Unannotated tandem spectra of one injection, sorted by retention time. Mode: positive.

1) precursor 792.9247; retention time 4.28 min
337.254/2122
338.258/1333
462.266/10000
463.268/3096
480.276/7622
481.282/2942
482.278/1159
498.285/1720
500.213/1775
538.278/2771

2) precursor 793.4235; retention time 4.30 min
337.253/3357
462.267/10000
463.268/2725
464.265/1801
480.275/8169
481.285/3123
498.284/2588
500.214/2283
538.284/3748
560.259/1887

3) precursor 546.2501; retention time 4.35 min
99.057/1672
130.051/2153
145.064/10000
148.012/1357
153.064/1191
199.073/3840
256.093/1259
262.186/1394
274.101/1952
500.214/1327

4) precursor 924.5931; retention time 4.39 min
337.250/2664
338.249/1262
462.267/10000
463.271/2581
464.262/756
480.277/6279
481.283/1635
498.289/1425
922.022/2610
923.021/951

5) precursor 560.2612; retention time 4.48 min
107.094/357
126.031/613
148.004/439
175.112/331
225.176/413
365.279/472
383.189/405
385.234/613
421.255/331
560.267/10000

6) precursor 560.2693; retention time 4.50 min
99.065/434
178.164/504
215.172/381
383.189/596
411.243/368
421.260/443
462.279/417
502.269/552
558.267/368
560.264/10000

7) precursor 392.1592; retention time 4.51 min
105.038/5151
145.107/584
146.038/579
146.066/4612
149.030/611
159.118/810
174.057/2554
199.150/547
225.104/10000
226.106/1521

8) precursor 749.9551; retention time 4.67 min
339.269/445
464.282/10000
465.285/2957
466.284/966
482.293/1495
483.295/493

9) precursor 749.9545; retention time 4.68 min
464.281/10000
465.284/3030
466.282/842
482.290/1338
483.296/427

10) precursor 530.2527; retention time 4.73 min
145.065/10000
155.146/1725
211.075/2063
222.189/9038
239.150/1907
263.148/3557
280.173/5234
308.168/9297
309.170/2037
455.220/2145

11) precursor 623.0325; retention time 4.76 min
393.971/2214
413.974/1457
415.972/1392
455.989/2076
475.993/2313
477.989/4094
540.005/10000
541.011/1423
558.017/3280
623.031/9613

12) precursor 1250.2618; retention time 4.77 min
464.281/4495
465.286/1328
482.296/3184
483.297/1356
500.303/10000
501.304/3149
502.308/994
999.608/3511
1000.608/2230
1001.605/850

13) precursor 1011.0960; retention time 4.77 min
464.282/10000
465.280/2585
480.279/1471
482.292/4961
483.297/1624
500.305/8916
501.304/1888
522.284/7954
523.289/3145
999.610/1188

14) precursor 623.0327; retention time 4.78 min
331.955/1583
393.970/2757
413.979/1776
415.973/1326
455.986/2128
475.994/2418
477.989/3863
540.006/10000
558.018/3237
623.031/8939

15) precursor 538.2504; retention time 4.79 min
148.006/1550
184.078/496
321.254/464
413.253/481
475.337/438
484.243/704
502.230/1383
520.244/3008
521.241/1238
538.250/10000

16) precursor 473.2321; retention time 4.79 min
130.054/1516
139.030/2196
154.054/4331
171.081/10000
200.057/1934
217.085/6597
222.188/4998
223.173/2017
239.148/5874
344.186/1353

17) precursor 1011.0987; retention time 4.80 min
464.285/10000
465.285/2671
480.277/2305
482.294/4907
498.293/1108
500.301/6689
501.311/2272
522.286/7212
523.290/3162
999.614/1283

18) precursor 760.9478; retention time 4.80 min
397.277/662
464.283/10000
465.252/756
465.291/2296
466.276/972
480.270/701
482.287/1921
504.272/2061
522.284/5962
523.294/2400

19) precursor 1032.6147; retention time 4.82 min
417.332/478
464.282/10000
465.285/3013
466.285/933
482.291/2534
483.297/649
500.301/1791
501.308/475

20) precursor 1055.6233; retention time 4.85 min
464.288/4578
502.303/6143
503.301/2629
504.290/1873
520.311/10000
521.314/3323
522.291/5601
523.292/2112
538.318/2510
544.268/2032

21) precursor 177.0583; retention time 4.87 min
121.034/4485
122.040/704
149.028/10000
150.029/1647

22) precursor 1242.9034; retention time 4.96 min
373.272/10000
374.276/2769
391.283/1180
426.320/5132
427.324/1389
431.276/2588
799.572/936
817.583/3787
818.587/2106
839.568/1365

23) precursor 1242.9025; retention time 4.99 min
355.259/635
373.273/10000
374.274/2367
391.283/1129
392.289/603
426.321/3542
427.322/1075
431.280/1914
817.578/2491
818.589/1290

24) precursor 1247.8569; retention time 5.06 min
431.274/10000
432.279/2683
839.568/2219
840.567/1282
841.576/405

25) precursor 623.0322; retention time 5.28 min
331.955/1300
393.971/2441
413.977/1944
415.972/1649
455.987/2065
475.994/2051
477.989/4567
540.004/10000
558.018/3473
623.033/9308

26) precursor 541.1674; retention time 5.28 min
126.027/1320
148.009/4016
251.100/1230
335.110/3506
441.324/3230
442.330/1522
459.339/2761
460.366/1158
484.240/1531
541.165/10000

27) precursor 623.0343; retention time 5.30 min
331.954/1752
393.972/2949
413.978/1492
415.973/1447
455.985/2195
475.994/2644
477.987/4051
540.006/10000
558.016/3043
623.033/10000

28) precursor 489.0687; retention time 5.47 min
104.119/514
110.078/520
175.119/496
184.080/792
205.118/598
334.189/459
345.980/610
347.974/496
431.210/665
489.070/10000

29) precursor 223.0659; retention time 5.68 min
149.018/1243
169.039/1671
171.020/1406
191.004/5586
207.036/8662
208.026/2059
209.015/10000
210.018/2432
211.007/1305
214.990/1212

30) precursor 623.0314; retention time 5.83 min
393.972/2684
413.975/1364
415.973/1150
455.987/1974
475.994/2293
477.990/4729
540.008/9976
541.008/1526
558.019/3353
623.032/10000

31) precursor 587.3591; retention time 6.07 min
123.121/2515
133.107/1348
141.020/2788
173.100/2494
253.196/912
267.176/1111
271.204/1333
411.236/973
411.326/10000
412.331/3088

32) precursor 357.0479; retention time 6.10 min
102.098/4373
106.091/5859
109.099/2566
284.977/2537
325.985/2390
340.360/10000
341.017/3645
342.986/8774
343.994/2944
355.236/2595

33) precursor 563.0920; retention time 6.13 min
104.110/821
131.081/698
141.023/610
195.001/610
220.936/640
257.215/698
445.252/1381
501.294/1309
560.258/1017
563.091/10000

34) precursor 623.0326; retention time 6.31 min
331.953/1251
393.972/2574
413.980/1472
415.974/1668
455.987/2206
475.992/2085
477.990/4444
540.006/10000
558.015/3599
623.030/8783

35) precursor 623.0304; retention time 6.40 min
331.954/1436
393.969/2987
415.971/1975
455.978/1754
475.995/2465
477.991/5363
540.007/10000
541.007/1376
558.016/3292
623.032/9560

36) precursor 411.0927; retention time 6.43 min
109.110/807
147.118/784
175.155/651
190.958/844
216.988/710
225.068/644
227.034/1125
301.056/1006
302.061/1044
411.089/10000

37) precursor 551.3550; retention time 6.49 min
104.114/1628
184.077/10000
195.009/1141
207.996/1257
341.306/2263
342.302/1136
367.323/827
461.264/1799
462.269/861
551.356/4517

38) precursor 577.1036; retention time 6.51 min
167.064/842
171.066/460
174.055/419
368.318/501
380.327/377
453.185/377
515.290/615
516.284/470
524.287/382
577.105/10000

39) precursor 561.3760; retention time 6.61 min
145.107/1807
147.121/2061
161.136/1533
199.149/1946
213.165/2883
259.242/1555
273.258/2070
367.332/10000
368.336/3301
561.384/1770

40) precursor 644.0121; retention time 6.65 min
126.064/523
286.936/645
286.990/7754
304.996/450
465.134/587
465.234/10000
466.237/1865

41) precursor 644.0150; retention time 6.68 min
176.074/595
286.992/7427
288.003/807
288.994/760
305.003/781
465.232/10000
466.239/1713
467.220/602
641.074/747
644.014/1335

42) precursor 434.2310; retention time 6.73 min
105.075/547
175.124/493
188.156/616
225.009/500
321.214/459
344.975/561
345.966/465
346.961/547
434.228/10000

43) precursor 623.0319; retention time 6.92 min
184.077/2624
351.958/1214
393.971/2100
415.971/1266
455.989/2474
475.990/2062
477.992/3035
540.006/10000
558.016/3028
623.032/8391

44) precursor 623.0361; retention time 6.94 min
184.077/2008
331.952/1391
393.974/1812
413.980/1685
455.986/2155
475.995/1985
477.992/4024
540.005/10000
558.012/3061
623.036/9470

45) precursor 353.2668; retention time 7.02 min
95.092/457
125.000/1486
184.040/905
184.077/10000
264.197/498
264.271/5503
265.270/1357

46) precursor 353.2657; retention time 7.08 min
96.091/925
97.107/571
119.056/734
125.005/1482
163.154/693
184.074/10000
185.065/571
256.255/687
264.269/7446
265.272/2183

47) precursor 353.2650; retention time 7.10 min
96.090/504
107.093/770
125.006/1948
136.128/451
184.077/10000
185.080/1035
191.015/605
264.269/4124
265.238/557
265.287/1083

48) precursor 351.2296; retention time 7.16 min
125.006/760
184.075/10000
264.268/3711
265.275/1166
349.214/1995

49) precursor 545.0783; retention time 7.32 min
135.122/1355
149.139/647
229.186/665
233.236/775
243.213/916
287.278/800
369.342/1526
370.349/598
487.268/659
545.081/10000

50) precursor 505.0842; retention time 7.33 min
149.049/1102
167.058/6846
225.040/673
400.983/2693
401.975/917
402.967/2216
403.964/884
418.992/10000
419.991/4324
420.989/2651

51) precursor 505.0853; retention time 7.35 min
167.062/5234
184.076/740
190.072/718
400.974/2605
401.989/729
402.922/745
402.986/1262
418.992/10000
419.989/2292
420.991/1231

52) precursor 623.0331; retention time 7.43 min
331.956/1341
393.972/2064
413.976/1398
415.976/1613
455.991/1723
475.993/2080
477.987/3462
540.006/10000
558.019/2787
623.031/8754

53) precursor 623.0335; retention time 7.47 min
331.953/1713
393.968/2657
413.977/1898
455.988/1903
475.991/2031
477.989/4690
540.006/10000
541.010/1680
558.017/3269
623.031/9916

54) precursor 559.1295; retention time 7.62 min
223.065/258
225.062/251
226.035/153
243.213/149
287.012/221
300.059/246
301.065/138
357.067/518
499.321/141
559.130/10000

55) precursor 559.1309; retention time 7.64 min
223.068/419
224.068/330
225.047/275
226.049/316
227.035/376
287.002/287
299.070/330
357.066/287
358.064/217
559.130/10000

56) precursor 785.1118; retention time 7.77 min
146.989/821
184.076/10000
185.076/1295

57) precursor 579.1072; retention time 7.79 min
167.059/10000
168.062/1486
184.074/859
225.056/906
239.092/1859
299.057/1140
359.025/1591
418.994/1117
474.996/1094
476.009/1129

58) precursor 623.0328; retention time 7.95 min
331.957/1666
351.961/1699
393.970/2844
415.971/1788
455.988/2097
475.994/1708
477.988/4261
540.011/10000
558.016/4327
623.029/9442

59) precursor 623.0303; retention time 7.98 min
331.955/1346
393.970/1748
413.974/1703
415.968/1399
455.988/1529
475.995/1931
477.991/3319
540.003/10000
558.023/3342
623.030/6677

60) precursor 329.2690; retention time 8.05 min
96.089/541
125.004/707
184.079/10000
185.082/897
208.208/2238
222.201/639
236.236/2274
237.247/1149
264.260/486
327.087/1346

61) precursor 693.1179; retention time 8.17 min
146.986/1672
167.062/486
184.060/1277
216.925/1241
226.953/881
352.816/468
514.449/5586
515.472/971
638.444/1631
693.116/10000

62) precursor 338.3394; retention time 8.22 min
111.089/1006
114.096/1372
125.006/1022
184.076/10000
191.178/1230
195.168/925
208.203/2661
236.237/4272
296.322/1052
303.277/925

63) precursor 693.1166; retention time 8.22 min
146.963/411
184.074/1093
216.927/1098
226.950/1063
360.318/767
512.450/482
514.382/602
514.455/3967
638.445/1279
693.113/10000

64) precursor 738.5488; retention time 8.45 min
158.943/614
166.010/576
184.070/1228
200.958/821
226.956/489
270.978/771
352.841/714
556.488/658
560.486/551
738.550/10000

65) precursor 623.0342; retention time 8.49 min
331.951/1958
393.968/3243
413.981/2189
415.962/1381
455.983/1931
475.995/2003
477.989/3869
540.007/10000
558.021/4439
623.033/8426

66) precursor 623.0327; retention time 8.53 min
331.957/1267
351.965/1574
393.965/2280
415.969/1620
455.980/1989
475.991/2389
477.978/3212
540.004/9004
558.011/3331
623.029/10000

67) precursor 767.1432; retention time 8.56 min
158.965/745
184.079/2104
200.960/644
226.950/2661
492.474/577
514.464/932
638.448/1298
639.459/514
698.567/620
767.139/10000

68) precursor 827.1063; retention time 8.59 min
158.949/867
184.078/10000
216.918/1564
218.926/808
226.948/2240
305.978/808
420.881/1091
645.480/716
769.479/716
827.095/2688

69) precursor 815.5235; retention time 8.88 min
184.075/7183
186.079/1115
200.958/2341
226.946/2454
336.926/1144
359.247/853
639.494/10000
640.500/2581
813.125/1159
815.518/1504

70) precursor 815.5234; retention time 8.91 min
184.076/10000
185.077/712
200.960/1606
226.954/2421
270.974/675
320.858/991
336.914/675
639.486/2230
640.475/1438
815.533/756

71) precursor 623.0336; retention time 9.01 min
226.952/2964
393.965/2519
413.983/2448
455.985/3036
475.989/2028
477.995/3881
540.011/10000
541.013/2024
558.010/3734
623.032/7336

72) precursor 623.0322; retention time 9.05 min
216.928/2013
393.968/3616
413.972/1872
455.987/2688
475.995/2834
477.989/2636
540.008/10000
541.019/2244
558.009/3284
623.039/9583

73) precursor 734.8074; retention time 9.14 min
158.963/2013
184.072/1836
200.955/1410
216.924/1285
226.890/748
226.954/10000
270.974/754
294.936/1023
362.925/1921
394.877/1331

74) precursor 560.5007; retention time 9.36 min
158.977/279
160.050/248
197.976/211
200.958/203
216.924/273
221.926/191
226.951/580
369.928/197
560.495/10000

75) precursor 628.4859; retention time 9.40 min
135.109/662
158.965/1836
200.951/1658
216.925/1725
226.950/2245
249.008/565
560.280/632
560.499/10000
561.501/3643
562.498/1011

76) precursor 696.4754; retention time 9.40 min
158.966/2142
200.952/1178
216.925/2712
218.906/1155
226.922/995
226.949/2759
560.410/1163
560.501/10000
561.403/912
561.503/3525

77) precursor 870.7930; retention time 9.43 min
158.963/2214
200.953/2156
216.930/1136
226.951/10000
294.927/1666
336.924/1700
430.907/1045
731.540/1061
732.560/1260
733.568/1202

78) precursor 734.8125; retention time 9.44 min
135.004/660
158.970/2009
200.925/667
200.958/4202
226.955/10000
227.959/706
243.971/736
294.942/1050
731.586/682
732.521/736

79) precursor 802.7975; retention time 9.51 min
158.966/1420
200.952/2417
216.927/867
218.923/875
226.952/10000
327.229/928
329.240/829
362.926/2886
731.548/1527
732.541/1074

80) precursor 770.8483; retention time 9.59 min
158.966/1958
162.055/416
200.941/423
200.962/419
216.927/1000
226.953/10000
227.963/605
294.937/694
362.922/1821
430.919/498

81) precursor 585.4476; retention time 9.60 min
135.012/690
158.967/838
184.894/560
200.939/555
200.964/806
208.198/491
216.924/773
226.948/801
529.388/1278
585.445/10000

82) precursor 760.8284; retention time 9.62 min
158.966/1136
200.952/1715
216.926/4487
218.918/1620
226.907/733
226.954/10000
286.898/696
294.938/1517
352.893/1393
420.880/983

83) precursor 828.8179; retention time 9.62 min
158.967/1747
200.956/1247
216.920/3799
218.920/1641
226.955/10000
270.981/1149
294.938/1362
352.848/1107
420.883/3069
825.391/968

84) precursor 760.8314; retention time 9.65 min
158.950/629
158.973/1098
184.073/636
216.922/3706
218.927/2146
226.952/10000
227.963/657
352.896/853
362.921/781
420.889/1416

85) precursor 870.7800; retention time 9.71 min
158.969/2156
200.953/1255
226.955/10000
270.973/1052
294.935/2405
326.900/1412
362.882/917
362.929/3291
430.885/924
430.914/1698

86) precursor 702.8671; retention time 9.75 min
158.969/2722
226.953/10000
227.956/407
294.936/1116
362.934/549

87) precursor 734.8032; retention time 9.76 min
158.969/1685
200.951/1942
226.951/10000
265.964/611
269.989/657
270.977/640
294.952/691
362.941/839
430.920/857
691.466/560

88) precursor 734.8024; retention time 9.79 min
135.010/793
158.967/3879
200.950/1925
218.921/654
226.953/10000
227.957/862
228.948/693
294.939/908
460.877/631
691.509/708

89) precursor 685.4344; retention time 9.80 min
685.434/10000

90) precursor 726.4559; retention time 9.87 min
685.434/10000
686.438/4392
687.444/1063

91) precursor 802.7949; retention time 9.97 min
158.962/2000
200.954/967
216.914/599
226.953/10000
270.977/684
294.930/933
362.868/651
362.930/815
430.912/1070
733.550/806

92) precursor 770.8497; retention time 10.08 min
158.968/1093
226.953/10000
294.934/1204
362.921/1787
430.915/1024

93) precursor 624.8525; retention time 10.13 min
158.965/2134
200.953/859
216.921/2993
226.955/3101
393.979/869
540.010/3003
621.888/850
621.929/1316
622.025/10000
623.037/3325

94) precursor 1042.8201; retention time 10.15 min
158.966/898
226.954/10000
294.941/1506
362.925/4124
363.918/956
430.912/4873
498.884/1545
566.851/1151
634.842/1073
634.891/1151

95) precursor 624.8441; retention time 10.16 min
158.970/1086
200.955/1190
216.925/2703
226.954/2947
393.968/656
477.995/706
540.001/2632
558.012/767
622.026/10000
623.042/2559

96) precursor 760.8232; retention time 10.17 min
158.970/2164
162.057/681
200.950/948
216.925/2480
218.919/1265
226.956/10000
294.931/827
352.899/1052
362.916/827
388.846/511

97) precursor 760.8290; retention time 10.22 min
158.970/1938
200.952/1602
216.893/1065
216.927/5815
218.922/2498
226.952/10000
270.980/1142
284.905/1058
294.937/942
352.895/1487

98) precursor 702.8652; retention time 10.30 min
158.967/2517
226.954/10000
294.927/1014
362.923/1111

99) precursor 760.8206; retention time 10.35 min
135.000/740
158.960/2286
200.955/1799
216.925/5898
218.919/2474
226.952/10000
352.885/1567
354.888/834
362.935/690
420.893/936

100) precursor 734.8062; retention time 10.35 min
132.992/562
134.988/471
135.014/486
158.968/2085
200.949/927
218.921/677
226.915/1368
226.955/10000
294.943/526
362.912/767

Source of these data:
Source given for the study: animalia
Instrument: maXis
Preparation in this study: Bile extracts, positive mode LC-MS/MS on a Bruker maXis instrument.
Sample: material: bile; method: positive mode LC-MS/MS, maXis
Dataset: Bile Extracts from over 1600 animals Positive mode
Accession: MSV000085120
